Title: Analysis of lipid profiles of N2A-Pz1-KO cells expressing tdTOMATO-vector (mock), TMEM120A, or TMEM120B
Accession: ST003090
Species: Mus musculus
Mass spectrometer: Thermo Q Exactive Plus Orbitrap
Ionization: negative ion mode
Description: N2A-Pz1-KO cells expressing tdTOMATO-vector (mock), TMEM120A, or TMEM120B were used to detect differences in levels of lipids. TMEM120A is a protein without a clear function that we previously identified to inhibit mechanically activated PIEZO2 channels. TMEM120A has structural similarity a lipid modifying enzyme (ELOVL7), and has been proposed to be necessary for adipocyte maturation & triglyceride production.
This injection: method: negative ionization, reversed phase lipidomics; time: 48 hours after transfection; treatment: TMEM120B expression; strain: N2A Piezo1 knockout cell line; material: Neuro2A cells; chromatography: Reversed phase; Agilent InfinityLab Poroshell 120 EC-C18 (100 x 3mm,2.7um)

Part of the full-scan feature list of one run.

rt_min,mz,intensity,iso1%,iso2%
10.50,219.0275,8.9e5,-,-
10.50,463.3275,7.2e5,-,-
10.50,217.0347,6.0e5,-,-
10.50,263.0343,4.7e5,-,-
10.50,261.0416,4.2e5,-,-
10.55,301.2172,3.4e6,21,-
10.56,389.2907,2.8e6,24,3
10.56,277.2172,2.7e6,-,-
10.59,278.2205,5.3e5,11,-
10.60,506.3249,1.3e7,28,4
10.60,780.5054,4.3e5,47,12
10.61,588.3280,9.4e5,-,-
10.71,568.3983,5.4e6,31,-
10.73,650.4012,4.5e5,38,10
10.74,642.4350,5.3e5,39,8
10.77,415.3064,4.5e6,23,-
10.77,439.3065,5.7e5,-,-
10.77,422.3503,5.0e5,25,-
10.78,253.2173,3.7e7,17,-
10.79,359.2416,1.7e6,21,2
10.79,315.2346,9.0e5,17,-
10.80,335.2202,1.5e6,22,-
10.80,464.3145,4.1e5,23,95
10.81,449.3482,5.1e6,26,-
10.81,465.3043,1.3e6,30,5
10.81,255.2240,4.8e5,6,-
10.82,358.2452,8.2e5,-,-
10.85,466.3301,2.8e6,24,4
10.85,532.3404,1.8e6,31,-
10.93,203.0326,5.0e5,-,-
10.96,241.2174,6.4e6,17,1
10.98,475.3638,1.1e6,30,-
11.00,433.2574,1.1e6,24,8
11.00,432.2610,5.6e5,20,48
11.01,327.2328,1.3e7,24,-
11.01,409.2360,6.5e5,29,-
11.04,491.3587,5.0e5,30,-
11.05,303.2328,4.5e7,22,2
11.05,607.4728,4.3e5,44,8
11.05,409.2573,3.5e6,22,-
11.05,385.2573,1.9e6,20,-
11.05,375.2207,4.4e5,27,7
11.05,467.2387,4.3e5,26,-
11.06,279.2329,4.7e7,19,2
11.06,361.2358,1.9e6,-,-
11.06,408.2609,1.7e6,22,44
11.06,384.2609,9.4e5,19,39
11.07,385.2359,2.0e6,25,-
11.08,341.2502,8.1e5,-,-
11.10,362.2392,4.2e5,11,-
11.11,443.2390,4.8e5,-,-
11.13,441.3220,4.5e5,30,-
11.15,291.2329,5.4e5,22,-
11.16,610.4092,5.9e5,-,-
11.20,267.2329,3.0e6,18,2
11.22,782.5212,4.0e5,49,18
11.26,329.2485,9.8e6,24,-
11.30,305.0229,6.0e5,-,-
11.30,411.2516,5.7e5,29,-
11.30,223.0200,5.3e5,9,-
11.30,636.4245,4.3e5,-,-
11.31,435.2731,6.5e5,25,-
11.34,255.1029,5.7e5,-,-
11.35,283.2641,2.5e6,20,-
11.37,491.3586,6.0e5,26,-
11.38,361.2572,4.8e6,-,-
11.39,338.2391,4.1e6,-,-
11.39,351.2205,3.5e6,-,-
11.39,360.2608,2.6e6,18,-
11.39,315.2538,2.5e6,-,-
11.39,316.2537,2.5e6,17,69
11.39,561.4885,4.0e5,-,-
11.40,255.2329,4.8e8,18,1
11.40,511.4727,1.1e7,38,7
11.40,615.4582,1.4e6,34,12
11.40,319.2459,9.7e5,-,-
11.40,697.4623,5.0e5,-,-
11.41,420.2421,6.0e5,-,-
11.42,219.0275,9.4e5,-,-
11.42,353.2097,4.7e5,-,-
11.42,301.2382,4.5e5,-,-
11.43,218.0310,1.2e6,-,-
11.43,501.2418,7.6e5,31,-
11.43,337.2358,1.9e7,-,-
11.43,317.2502,9.9e6,-,-
11.43,417.3219,3.7e6,24,-
11.43,533.4545,2.9e6,32,-
11.43,255.3628,1.3e6,17,-
11.43,257.2368,1.1e6,29,-
11.43,262.0377,7.2e5,-,-
11.43,217.0347,7.0e5,-,-
11.43,352.2242,5.3e5,-,-
11.43,291.2095,4.3e5,-,-
11.44,534.3559,4.2e6,-,-
11.44,613.5413,1.1e6,39,-
11.44,616.3596,5.7e5,-,-
11.44,431.2604,4.1e5,-,-
11.44,339.2424,4.0e5,-,-
11.45,362.2605,9.1e5,-,-
11.46,419.2388,2.8e6,-,-
11.47,535.3593,1.1e6,18,-
11.49,255.1027,8.9e5,18,-
11.49,365.2363,5.7e5,-,-
11.49,839.4966,5.6e5,-,-
11.54,411.2729,1.1e6,-,-
11.54,203.0326,8.3e5,-,-
11.55,410.2765,5.0e5,24,-
11.56,305.2484,2.2e7,22,2
11.56,537.4882,3.6e6,40,8
11.56,559.4706,1.1e6,41,-
11.56,415.3539,1.1e6,-,-
11.56,293.2485,1.1e6,25,-
11.56,641.4735,6.6e5,39,-
11.56,560.3720,5.9e5,36,-
11.57,387.2515,1.1e6,-,-
11.57,341.2695,8.4e5,-,-
11.58,281.0998,5.5e5,22,-
11.58,287.2856,5.3e5,-,-
11.59,288.2922,6.3e6,22,-
11.59,377.2362,3.0e6,-,-
11.59,586.4894,9.1e5,19,-
11.59,317.2249,7.7e5,24,39
11.59,587.5040,6.8e5,-,-
11.60,345.2615,9.5e5,-,-
11.60,570.5483,4.3e5,-,-
11.62,281.2485,2.9e8,20,2
11.62,429.3696,5.9e5,-,-
11.62,527.2573,4.9e5,-,-
11.62,363.2514,1.4e7,22,3
11.62,343.2658,7.3e6,19,-
11.62,563.5043,6.5e6,38,8
11.62,388.2762,1.3e6,-,-
11.62,297.2795,7.8e5,19,-
11.62,378.2400,6.1e5,-,-
11.62,327.2539,4.3e5,-,-
11.63,585.4860,2.1e6,-,-
11.63,667.4888,8.4e5,-,-
11.63,355.2639,7.2e5,25,-
11.64,445.2545,1.9e6,26,-
11.65,387.2729,6.2e6,-,-
11.65,386.2765,3.0e6,27,-
11.66,342.2693,1.6e6,21,-
11.66,443.3376,7.8e5,30,-
11.66,699.6155,6.2e5,46,15
11.66,391.2519,5.1e5,-,-
11.67,834.3045,5.4e5,37,-
11.68,477.3794,4.7e6,31,6
11.70,608.3928,1.0e6,36,-
11.72,331.2641,7.7e6,25,3
11.73,413.2671,5.0e5,34,-
11.75,437.2886,4.8e5,23,-
11.79,794.5210,1.2e6,44,-
11.81,270.2519,1.2e6,-,-
11.82,351.2515,4.3e5,-,-
11.83,269.2486,6.2e6,-,-
11.84,319.2641,4.6e5,22,-
11.90,706.9009,5.1e5,74,-
11.93,369.2817,4.6e5,-,-
11.94,307.2642,1.7e7,22,2
11.94,389.2672,1.2e6,28,-
11.95,413.2887,1.0e6,23,3
11.95,820.5364,6.5e5,47,11
11.96,412.2923,5.1e5,-,-
12.00,295.2642,3.0e6,23,-
12.00,1151.7083,1.4e6,64,22
12.01,664.4556,4.6e5,40,9
12.02,357.2799,4.3e5,27,-
12.06,223.0200,8.6e5,-,-
12.07,719.4878,4.9e5,45,11
12.09,305.0231,7.3e5,-,-
12.12,203.0326,1.1e6,-,-
12.15,538.4109,5.8e5,39,-
12.16,311.2954,5.3e5,27,-
12.18,389.2886,4.9e6,21,3
12.18,388.2921,2.4e6,22,43
12.19,333.2797,2.6e6,23,3
12.19,529.2730,4.9e5,-,-
12.19,368.2417,4.0e5,-,-
12.20,380.2557,8.8e5,-,-
12.20,286.2737,4.3e5,-,-
12.20,344.2849,3.1e6,-,-
12.20,347.2772,1.2e6,-,-
12.20,746.5063,7.0e5,-,-
12.20,562.3879,5.2e5,-,-
12.20,283.1150,5.1e5,-,-
12.20,421.2991,4.3e5,-,-
12.20,351.2515,4.0e5,-,-
12.21,203.0326,7.5e5,-,-
12.21,262.0379,5.9e5,-,-
12.22,323.2953,1.2e6,25,-
12.22,381.2412,4.8e5,-,-
12.22,539.5042,3.9e5,36,-
12.23,283.2642,5.7e8,19,2
12.23,365.2671,2.5e7,22,2
12.23,567.5357,1.9e7,42,8
12.23,589.5173,5.2e6,42,-
12.23,379.2519,4.9e6,-,-
12.23,447.2702,2.9e6,28,-
12.23,218.0311,1.1e6,-,-
12.23,219.0275,9.1e5,-,-
